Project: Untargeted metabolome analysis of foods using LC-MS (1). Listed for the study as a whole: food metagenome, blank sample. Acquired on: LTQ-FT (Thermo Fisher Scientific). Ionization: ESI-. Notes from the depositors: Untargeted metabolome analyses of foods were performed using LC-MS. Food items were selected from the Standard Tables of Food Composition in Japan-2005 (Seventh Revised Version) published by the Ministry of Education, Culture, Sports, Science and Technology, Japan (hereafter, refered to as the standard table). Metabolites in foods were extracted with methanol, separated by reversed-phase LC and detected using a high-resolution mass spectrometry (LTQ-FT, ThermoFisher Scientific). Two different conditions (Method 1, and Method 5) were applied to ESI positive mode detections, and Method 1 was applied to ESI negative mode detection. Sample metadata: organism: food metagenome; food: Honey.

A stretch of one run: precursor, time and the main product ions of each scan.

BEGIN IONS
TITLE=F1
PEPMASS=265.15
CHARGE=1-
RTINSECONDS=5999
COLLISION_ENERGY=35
97.89 7
96.82 100
END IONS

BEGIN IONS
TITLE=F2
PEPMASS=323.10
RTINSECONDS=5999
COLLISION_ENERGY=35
323.21 10
305.25 69
295.28 10
293.11 7
287.13 12
279.47 22
278.86 14
274.98 18
265.79 6
265.14 100
261.31 12
246.38 7
241.13 7
237.28 5
235.32 5
233.08 95
220.98 23
210.16 4
202.99 15
185.13 5
179.05 17
178.07 4
171.17 9
161.07 75
159.11 5
155.01 7
153.05 3
144.90 4
142.97 30
140.97 10
124.77 9
114.81 5
113.09 32
111.08 6
100.84 29
93.07 4
END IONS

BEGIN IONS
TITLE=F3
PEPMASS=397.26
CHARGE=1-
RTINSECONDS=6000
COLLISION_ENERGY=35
379.36 9
367.24 4
353.34 59
351.26 7
335.31 100
325.36 7
323.30 3
309.45 21
END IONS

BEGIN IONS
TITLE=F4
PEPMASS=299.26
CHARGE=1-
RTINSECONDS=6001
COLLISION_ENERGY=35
284.10 3
283.28 6
281.21 100
279.49 8
270.98 4
263.30 17
255.26 32
254.28 19
253.25 52
238.69 4
227.27 7
226.49 3
199.28 10
185.07 11
171.22 4
143.01 4
END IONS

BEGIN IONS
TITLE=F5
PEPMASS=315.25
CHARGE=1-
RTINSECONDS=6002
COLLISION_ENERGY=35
297.29 89
253.29 100
END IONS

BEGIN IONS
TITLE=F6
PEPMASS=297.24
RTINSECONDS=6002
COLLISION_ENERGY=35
279.23 42
253.26 100
225.23 12
184.00 7
182.98 38
END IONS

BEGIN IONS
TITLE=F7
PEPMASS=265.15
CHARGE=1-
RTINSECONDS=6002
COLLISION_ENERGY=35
97.93 4
96.77 100
END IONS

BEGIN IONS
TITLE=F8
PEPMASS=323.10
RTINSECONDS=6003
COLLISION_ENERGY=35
323.22 6
307.34 6
305.26 99
295.40 10
287.52 4
279.30 32
277.23 11
265.29 69
255.31 14
233.14 73
223.36 3
221.08 17
217.26 5
215.00 4
211.08 4
203.11 16
197.16 6
189.17 5
183.92 15
178.94 18
163.06 3
161.01 100
155.14 14
149.00 9
144.98 3
142.98 37
130.84 6
123.05 4
119.11 6
112.79 26
101.03 12
97.07 3
END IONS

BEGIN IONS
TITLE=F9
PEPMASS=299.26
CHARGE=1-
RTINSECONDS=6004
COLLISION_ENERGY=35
299.27 3
283.25 9
281.36 100
280.26 8
279.33 3
263.25 19
256.16 3
255.32 22
254.30 18
253.27 60
227.19 3
199.11 8
185.07 10
171.20 5
END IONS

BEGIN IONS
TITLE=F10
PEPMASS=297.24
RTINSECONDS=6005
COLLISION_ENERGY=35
297.27 4
279.25 46
253.32 100
225.26 8
183.98 11
182.98 48
END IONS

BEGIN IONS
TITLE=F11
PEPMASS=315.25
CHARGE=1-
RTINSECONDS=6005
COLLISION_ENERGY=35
297.25 85
253.27 100
END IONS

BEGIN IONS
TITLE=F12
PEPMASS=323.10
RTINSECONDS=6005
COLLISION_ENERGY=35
307.17 6
305.22 100
304.41 12
295.39 3
293.10 8
291.13 8
279.17 31
277.25 4
275.05 11
265.27 56
255.08 10
252.03 7
251.05 4
238.82 5
237.18 4
235.06 13
233.06 79
231.17 4
221.12 14
210.25 3
209.13 5
202.95 5
197.25 5
185.12 10
178.91 18
172.89 7
160.88 91
154.98 8
143.07 16
140.89 3
130.97 5
124.94 7
118.87 20
114.94 8
112.96 40
100.95 22
END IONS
